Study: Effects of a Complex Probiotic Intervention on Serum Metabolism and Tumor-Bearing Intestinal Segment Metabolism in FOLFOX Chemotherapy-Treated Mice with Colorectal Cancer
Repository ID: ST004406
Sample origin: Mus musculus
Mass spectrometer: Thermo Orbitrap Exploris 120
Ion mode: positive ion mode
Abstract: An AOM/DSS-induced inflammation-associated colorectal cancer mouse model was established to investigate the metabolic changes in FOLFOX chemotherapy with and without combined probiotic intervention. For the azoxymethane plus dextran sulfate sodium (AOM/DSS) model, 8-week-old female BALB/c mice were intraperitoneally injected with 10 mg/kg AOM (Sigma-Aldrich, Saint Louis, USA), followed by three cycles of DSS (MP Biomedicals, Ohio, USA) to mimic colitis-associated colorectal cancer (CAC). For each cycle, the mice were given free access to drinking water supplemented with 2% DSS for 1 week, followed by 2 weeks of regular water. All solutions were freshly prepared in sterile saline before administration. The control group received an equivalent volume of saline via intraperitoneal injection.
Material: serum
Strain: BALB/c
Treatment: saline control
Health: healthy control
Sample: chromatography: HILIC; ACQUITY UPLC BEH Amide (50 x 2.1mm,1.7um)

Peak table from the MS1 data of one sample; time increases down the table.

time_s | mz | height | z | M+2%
199 | 625.984 | 7.7e5 | - | -
199 | 72.277 | 6.9e5 | - | -
199 | 99.556 | 6.2e5 | - | -
199 | 81.389 | 6.0e5 | - | -
199 | 104.112 | 5.7e5 | - | -
199 | 76.833 | 5.6e5 | - | -
200 | 1183.515 | 2.6e6 | - | -
200 | 104.988 | 2.5e6 | - | -
200 | 597.511 | 1.7e6 | - | -
200 | 486.488 | 1.3e6 | - | -
200 | 85.889 | 1.2e6 | - | -
200 | 747.001 | 9.3e5 | - | -
200 | 78.220 | 6.2e5 | - | -
201 | 1165.973 | 2.6e6 | 1 | -
201 | 1002.466 | 2.4e6 | - | -
201 | 1084.472 | 1.9e6 | - | -
201 | 920.965 | 1.3e6 | - | -
201 | 1166.472 | 1.3e6 | - | -
201 | 1137.453 | 1.3e6 | 2 | -
201 | 906.973 | 9.8e5 | - | -
201 | 82.664 | 9.2e5 | - | -
201 | 554.999 | 9.1e5 | - | -
201 | 786.479 | 8.5e5 | - | -
201 | 73.553 | 8.2e5 | - | -
201 | 91.776 | 6.7e5 | - | -
201 | 301.141 | 6.7e5 | - | -
201 | 742.967 | 2.9e6 | - | -
201 | 498.468 | 2.8e6 | - | -
201 | 516.986 | 2.8e6 | - | -
201 | 144.985 | 2.7e6 | - | -
201 | 973.447 | 2.2e6 | - | -
201 | 809.440 | 2.0e6 | - | -
201 | 932.444 | 2.0e6 | - | -
201 | 1107.930 | 1.8e6 | - | -
201 | 1177.952 | 1.6e6 | - | -
201 | 961.966 | 1.5e6 | - | -
201 | 1014.448 | 1.5e6 | - | -
201 | 1055.450 | 1.5e6 | 2 | -
201 | 824.970 | 1.4e6 | - | -
201 | 1160.912 | 1.4e6 | - | -
201 | 1096.451 | 1.1e6 | - | -
201 | 284.972 | 9.8e5 | - | -
201 | 104.998 | 7.8e5 | - | -
201 | 921.465 | 5.9e5 | - | -
202 | 540.947 | 2.7e6 | 1 | -
202 | 1025.927 | 2.6e6 | - | -
202 | 996.907 | 2.6e6 | - | -
202 | 984.925 | 2.5e6 | - | -
202 | 686.436 | 2.5e6 | - | -
202 | 727.437 | 2.5e6 | 2 | -
202 | 510.449 | 2.3e6 | - | -
202 | 1078.909 | 2.3e6 | - | -
202 | 768.438 | 2.2e6 | 2 | -
202 | 592.452 | 2.2e6 | 2 | -
202 | 1066.927 | 2.1e6 | - | -
202 | 873.901 | 2.1e6 | 1 | -
202 | 551.450 | 2.1e6 | 2 | -
202 | 974.923 | 1.8e6 | - | -
202 | 739.417 | 1.8e6 | 2 | -
202 | 645.434 | 1.5e6 | - | -
202 | 985.426 | 1.5e6 | - | -
202 | 862.422 | 1.4e6 | - | -
202 | 821.420 | 1.4e6 | - | -
202 | 563.431 | 1.2e6 | - | -
202 | 698.416 | 1.2e6 | - | -
202 | 870.938 | 1.2e6 | - | -
202 | 376.942 | 1.0e6 | - | -
202 | 952.940 | 9.8e5 | - | -
202 | 71.660 | 9.1e5 | - | -
202 | 80.771 | 8.8e5 | - | -
202 | 956.904 | 6.1e5 | - | -
202 | 872.920 | 5.4e5 | - | -
203 | 533.909 | 2.9e6 | - | -
203 | 574.910 | 2.9e6 | - | -
203 | 728.912 | 2.6e6 | 1 | -
203 | 791.898 | 2.5e6 | - | -
203 | 810.915 | 2.5e6 | - | -
203 | 709.895 | 2.2e6 | 1 | -
203 | 646.911 | 2.2e6 | - | -
203 | 684.925 | 2.0e6 | - | -
203 | 458.945 | 1.5e6 | - | -
203 | 803.879 | 1.4e6 | - | -
203 | 766.928 | 1.4e6 | - | -
203 | 926.883 | 1.3e6 | - | -
203 | 604.433 | 1.3e6 | - | -
203 | 856.861 | 1.2e6 | - | -
203 | 624.929 | 1.1e6 | - | -
203 | 721.876 | 1.1e6 | - | -
203 | 657.415 | 1.1e6 | - | -
203 | 451.907 | 1.1e6 | - | -
203 | 892.921 | 1.1e6 | - | -
203 | 967.885 | 1.1e6 | - | -
203 | 522.429 | 1.0e6 | - | -
203 | 481.428 | 1.0e6 | - | -
203 | 616.413 | 9.0e5 | - | -
203 | 788.934 | 8.4e5 | - | -
203 | 706.931 | 7.6e5 | - | -
203 | 518.965 | 7.3e5 | - | -
203 | 976.902 | 7.1e5 | - | -
203 | 575.412 | 6.7e5 | - | -
203 | 542.926 | 6.3e5 | - | -
203 | 916.880 | 4.7e5 | - | -
203 | 534.411 | 4.4e5 | - | -
203 | 380.027 | 3.0e6 | - | -
203 | 256.014 | 2.5e6 | - | -
203 | 627.892 | 2.1e6 | - | -
203 | 545.889 | 1.7e6 | - | -
203 | 443.981 | 1.6e6 | - | -
203 | 361.978 | 1.5e6 | - | -
203 | 680.874 | 1.5e6 | - | -
203 | 598.871 | 1.4e6 | - | -
203 | 639.873 | 1.4e6 | - | -
203 | 774.857 | 1.4e6 | - | -
203 | 463.886 | 1.2e6 | - | -
203 | 692.855 | 1.1e6 | - | -
203 | 564.909 | 1.1e6 | - | -
203 | 279.975 | 1.0e6 | - | -
203 | 427.949 | 1.0e6 | - | -
203 | 525.985 | 1.0e6 | - | -
203 | 730.893 | 1.0e6 | - | -
203 | 651.853 | 9.0e5 | - | -
203 | 516.868 | 8.8e5 | - | -
203 | 812.895 | 8.6e5 | - | -
203 | 557.870 | 8.3e5 | - | -
203 | 752.874 | 7.1e5 | - | -
203 | 894.900 | 6.6e5 | - | -
203 | 459.921 | 5.3e5 | - | -
203 | 734.850 | 5.2e5 | - | -
203 | 628.887 | 4.8e5 | - | -
204 | 364.008 | 2.6e6 | - | -
204 | 446.011 | 1.7e6 | - | -
204 | 210.956 | 1.5e6 | - | -
204 | 610.852 | 1.3e6 | - | -
204 | 626.883 | 1.0e6 | - | -
204 | 345.947 | 9.7e5 | - | -
204 | 648.890 | 7.4e5 | - | -
204 | 475.867 | 7.3e5 | - | -
204 | 663.834 | 7.1e5 | - | -
204 | 670.872 | 5.8e5 | - | -
204 | 487.847 | 5.7e5 | - | -
204 | 482.906 | 5.4e5 | - | -
204 | 569.850 | 5.1e5 | - | -
204 | 460.924 | 4.7e5 | - | -
205 | 216.033 | 2.0e6 | - | -
205 | 321.997 | 1.6e6 | - | -
205 | 282.005 | 1.3e6 | - | -
205 | 544.880 | 1.3e6 | - | -
205 | 387.969 | 1.3e6 | - | -
205 | 551.975 | 9.5e5 | - | -
205 | 652.846 | 6.7e5 | - | -
205 | 954.686 | 6.1e5 | - | -
205 | 128.960 | 5.3e5 | - | -
205 | 588.870 | 4.7e5 | - | -
205 | 605.792 | 4.6e5 | - | -
205 | 623.823 | 4.2e5 | - | -
205 | 566.887 | 3.5e5 | - | -
205 | 583.810 | 3.2e5 | - | -
205 | 90.055 | 2.5e6 | - | -
205 | 170.032 | 2.1e6 | - | -
205 | 265.111 | 1.6e6 | - | -
205 | 528.849 | 1.4e6 | - | -
205 | 99.055 | 1.2e6 | - | -
205 | 400.903 | 9.9e5 | - | -
205 | 541.819 | 6.5e5 | - | -
205 | 932.703 | 4.3e5 | - | -
205 | 740.779 | 3.9e5 | - | -
205 | 144.927 | 3.6e5 | - | -
205 | 484.885 | 3.4e5 | - | -
205 | 908.741 | 3.2e5 | - | -
205 | 802.779 | 3.0e5 | - | -
205 | 672.852 | 2.7e5 | - | -
205 | 667.793 | 2.7e5 | - | -
205 | 561.828 | 2.7e5 | - | -
205 | 625.800 | 2.7e5 | - | -
205 | 462.903 | 2.5e5 | - | -
205 | 656.801 | 2.1e5 | - | -
206 | 462.877 | 1.6e6 | - | -
206 | 318.900 | 1.0e6 | - | -
206 | 568.841 | 7.1e5 | - | -
206 | 120.102 | 6.8e5 | - | -
206 | 634.814 | 5.2e5 | - | -
206 | 590.849 | 4.6e5 | - | -
206 | 385.939 | 4.3e5 | - | -
206 | 506.868 | 4.3e5 | - | -
206 | 718.798 | 3.7e5 | - | -
206 | 126.103 | 3.5e5 | - | -
206 | 696.816 | 3.1e5 | - | -
206 | 824.761 | 2.9e5 | - | -
206 | 674.835 | 2.8e5 | - | -
206 | 758.814 | 2.7e5 | - | -
206 | 296.918 | 2.7e5 | - | -
206 | 252.928 | 2.7e5 | - | -
206 | 650.841 | 2.6e5 | - | -
206 | 568.868 | 2.5e5 | - | -
206 | 180.978 | 2.4e5 | - | -
206 | 910.722 | 2.3e5 | - | -
206 | 208.938 | 2.2e5 | - | -
206 | 771.783 | 2.2e5 | - | -
206 | 886.765 | 2.1e5 | - | -
206 | 630.868 | 1.8e5 | - | -
206 | 645.810 | 1.7e5 | - | -
206 | 329.007 | 1.6e5 | - | -
206 | 736.831 | 1.5e5 | - | -
207 | 424.864 | 1.4e6 | - | -
207 | 486.839 | 1.2e6 | - | -
207 | 552.810 | 1.2e6 | - | -
207 | 676.810 | 1.0e6 | - | -
207 | 176.128 | 1.0e6 | - | -
207 | 530.828 | 9.8e5 | - | -
207 | 508.846 | 9.5e5 | - | -
207 | 592.829 | 9.4e5 | - | -
207 | 570.846 | 9.0e5 | - | -
207 | 614.810 | 8.9e5 | 1 | -
207 | 654.829 | 8.8e5 | - | -
207 | 698.795 | 8.1e5 | 1 | -
207 | 402.882 | 7.4e5 | - | -
207 | 486.864 | 7.0e5 | - | -
207 | 782.775 | 6.4e5 | 1 | -
207 | 738.811 | 6.1e5 | 1 | -
207 | 906.774 | 6.0e5 | - | -
207 | 636.792 | 5.9e5 | - | -
207 | 822.793 | 5.3e5 | 1 | -
207 | 102.091 | 5.2e5 | - | -
207 | 262.981 | 5.1e5 | - | -
207 | 658.774 | 4.8e5 | - | -
207 | 632.847 | 4.5e5 | - | -
207 | 804.757 | 4.4e5 | - | -
207 | 928.756 | 4.4e5 | 1 | -
207 | 716.825 | 4.3e5 | - | -
207 | 266.097 | 4.2e5 | - | -
207 | 720.775 | 4.1e5 | - | -
207 | 125.021 | 3.9e5 | - | -
207 | 884.789 | 3.8e5 | 1 | -
207 | 826.739 | 3.4e5 | - | -
207 | 760.792 | 3.4e5 | - | -
207 | 968.777 | 3.4e5 | - | -
207 | 800.808 | 3.3e5 | - | -
207 | 780.801 | 2.9e5 | - | -
207 | 464.882 | 2.7e5 | - | -
207 | 791.793 | 2.6e5 | - | -
207 | 875.775 | 2.5e5 | - | -
207 | 959.757 | 2.4e5 | - | -
207 | 491.904 | 2.4e5 | - | -
207 | 1012.740 | 2.4e5 | - | -
207 | 950.740 | 2.3e5 | - | -
207 | 864.785 | 2.2e5 | - | -
207 | 85.028 | 2.1e5 | - | -
207 | 1096.722 | 2.1e5 | - | -
207 | 764.738 | 2.0e5 | - | -
207 | 917.766 | 2.0e5 | - | -
207 | 948.767 | 2.0e5 | - | -
207 | 727.821 | 1.9e5 | - | -
207 | 707.811 | 1.9e5 | - | -
207 | 1043.738 | 1.7e5 | - | -
207 | 1050.779 | 1.6e5 | - | -
207 | 1056.705 | 1.6e5 | - | -
207 | 855.767 | 1.6e5 | - | -
207 | 742.756 | 1.5e5 | - | -
207 | 441.891 | 1.5e5 | - | -
207 | 1134.762 | 1.5e5 | - | -
207 | 970.747 | 1.4e5 | - | -
207 | 926.779 | 1.4e5 | - | -
207 | 1054.731 | 1.4e5 | - | -
207 | 253.924 | 1.3e5 | - | -
207 | 1118.703 | 1.2e5 | - | -
207 | 823.294 | 1.1e5 | 2 | -
207 | 619.877 | 1.0e5 | - | -
207 | 118.061 | 9.2e5 | - | -
207 | 103.039 | 7.9e5 | - | -
207 | 163.110 | 7.5e5 | - | -
207 | 990.758 | 4.3e5 | 1 | -
207 | 319.895 | 3.9e5 | - | -
207 | 844.775 | 3.4e5 | - | -
207 | 1052.759 | 3.2e5 | 1 | -
207 | 592.802 | 3.0e5 | - | -
207 | 358.893 | 2.9e5 | - | -
207 | 1074.740 | 2.9e5 | 1 | -
207 | 548.865 | 2.6e5 | - | -
207 | 833.784 | 2.6e5 | - | -
207 | 1136.741 | 2.5e5 | - | -
207 | 853.793 | 2.5e5 | - | -
207 | 1158.725 | 2.1e5 | - | -
207 | 895.784 | 2.1e5 | - | -
207 | 140.043 | 1.9e5 | - | -
207 | 769.810 | 1.8e5 | - | -
207 | 937.776 | 1.4e5 | - | -
207 | 1001.751 | 1.3e5 | - | -
207 | 261.131 | 1.0e5 | - | -
207 | 398.886 | 8.0e4 | - | -
207 | 820.815 | 6.5e4 | - | -
208 | 359.887 | 3.7e5 | - | -
208 | 425.859 | 2.6e5 | - | -
208 | 531.824 | 1.7e5 | - | -
208 | 465.852 | 1.4e5 | - | -
208 | 356.856 | 1.3e5 | - | -
208 | 332.895 | 9.4e4 | - | -
208 | 174.128 | 7.2e4 | - | -
209 | 203.139 | 3.3e5 | - | -
209 | 396.848 | 7.5e4 | - | -
209 | 584.473 | 7.0e4 | - | -
209 | 164.029 | 1.8e5 | - | -
209 | 290.884 | 1.5e5 | - | -
209 | 250.892 | 1.1e5 | - | -
209 | 351.996 | 7.7e4 | - | -
209 | 206.117 | 6.9e4 | - | -
209 | 526.431 | 6.7e4 | - | -
210 | 116.082 | 2.6e6 | - | -
210 | 99.055 | 9.6e5 | 1 | -
210 | 330.191 | 1.5e5 | - | -
210 | 198.124 | 1.4e5 | - | -
211 | 144.102 | 2.1e6 | - | -
211 | 288.075 | 1.6e6 | - | -
211 | 130.097 | 1.4e6 | 1 | -
211 | 310.057 | 1.0e6 | - | -
211 | 76.076 | 9.4e5 | - | -
211 | 332.039 | 6.7e5 | - | -
211 | 255.097 | 4.9e5 | - | -
211 | 270.064 | 4.3e5 | - | -
211 | 190.119 | 3.4e5 | - | -
211 | 123.055 | 2.6e5 | - | -
211 | 273.181 | 1.7e5 | - | -
211 | 99.092 | 1.7e5 | - | -
211 | 203.053 | 1.3e5 | - | -
211 | 126.022 | 1.1e5 | - | -
211 | 153.063 | 9.7e4 | - | -
211 | 133.074 | 7.9e4 | - | -
211 | 170.033 | 6.5e4 | - | -
212 | 175.108 | 6.2e5 | 1 | -
212 | 70.065 | 4.9e5 | - | -
212 | 111.055 | 3.2e5 | - | -
212 | 197.090 | 3.1e5 | - | -
212 | 204.123 | 2.2e5 | - | -
212 | 261.144 | 2.0e5 | - | -
212 | 127.098 | 2.0e5 | - | -
212 | 143.082 | 1.9e5 | - | -
212 | 125.082 | 1.7e5 | - | -
212 | 160.097 | 1.4e5 | - | -
212 | 187.108 | 1.0e5 | - | -
212 | 290.269 | 7.7e4 | - | -
212 | 129.066 | 2.9e6 | 1 | -
212 | 365.105 | 3.7e5 | - | -
212 | 71.060 | 2.0e5 | - | -
212 | 199.119 | 1.8e5 | - | -
212 | 75.055 | 1.5e5 | - | -
212 | 158.012 | 1.5e5 | - | -
212 | 134.081 | 1.1e5 | - | -
212 | 157.097 | 8.8e4 | - | -
213 | 83.060 | 1.0e6 | - | -
213 | 335.998 | 8.7e5 | - | -
213 | 156.102 | 6.6e5 | - | -
213 | 143.118 | 2.0e5 | - | -
213 | 124.087 | 1.2e5 | - | -
213 | 246.133 | 1.1e5 | - | -
213 | 125.107 | 7.1e4 | - | -
213 | 190.097 | 6.3e4 | - | -
214 | 256.094 | 1.1e6 | 1 | -
214 | 190.144 | 4.1e5 | - | -
214 | 132.066 | 4.1e5 | - | -
214 | 143.093 | 3.8e5 | - | -
214 | 367.143 | 3.1e5 | - | -
214 | 176.103 | 2.2e5 | - | -
214 | 250.178 | 1.7e5 | - | -
214 | 103.050 | 1.2e5 | - | -
214 | 203.150 | 1.1e5 | - | -
214 | 180.102 | 8.8e4 | - | -
214 | 108.056 | 8.4e4 | - | -
214 | 316.188 | 8.3e4 | - | -
214 | 270.156 | 8.3e4 | - | -
215 | 281.149 | 9.7e5 | 1 | -
215 | 114.055 | 2.9e5 | - | -
215 | 102.066 | 2.8e5 | - | -
215 | 173.103 | 2.2e5 | - | -
215 | 231.145 | 2.1e5 | - | -
215 | 406.132 | 1.8e5 | - | -
215 | 197.103 | 1.7e5 | - | -
215 | 188.082 | 1.2e5 | - | -
215 | 429.210 | 1.2e5 | - | -
215 | 81.045 | 9.6e4 | - | -
216 | 117.066 | 1.2e6 | - | -
216 | 122.076 | 5.3e5 | - | -
216 | 215.139 | 1.9e5 | - | -
216 | 181.028 | 1.9e5 | - | -
216 | 121.079 | 1.9e5 | - | -
216 | 85.076 | 1.5e5 | - | -
216 | 111.092 | 1.3e5 | - | -
216 | 194.102 | 1.1e5 | - | -
216 | 114.077 | 1.0e5 | - | -
216 | 192.102 | 1.0e5 | - | -
216 | 139.062 | 9.9e4 | - | -
216 | 266.173 | 9.0e4 | - | -
216 | 200.103 | 8.5e4 | - | -
216 | 201.123 | 7.0e4 | - | -
216 | 151.062 | 6.5e4 | - | -
216 | 160.108 | 1.7e6 | - | -
216 | 279.050 | 8.0e5 | - | -
216 | 170.025 | 4.9e5 | - | -
216 | 140.002 | 4.4e5 | - | -
216 | 88.021 | 4.0e5 | - | -
216 | 189.160 | 3.9e5 | - | -
216 | 204.003 | 3.4e5 | - | -
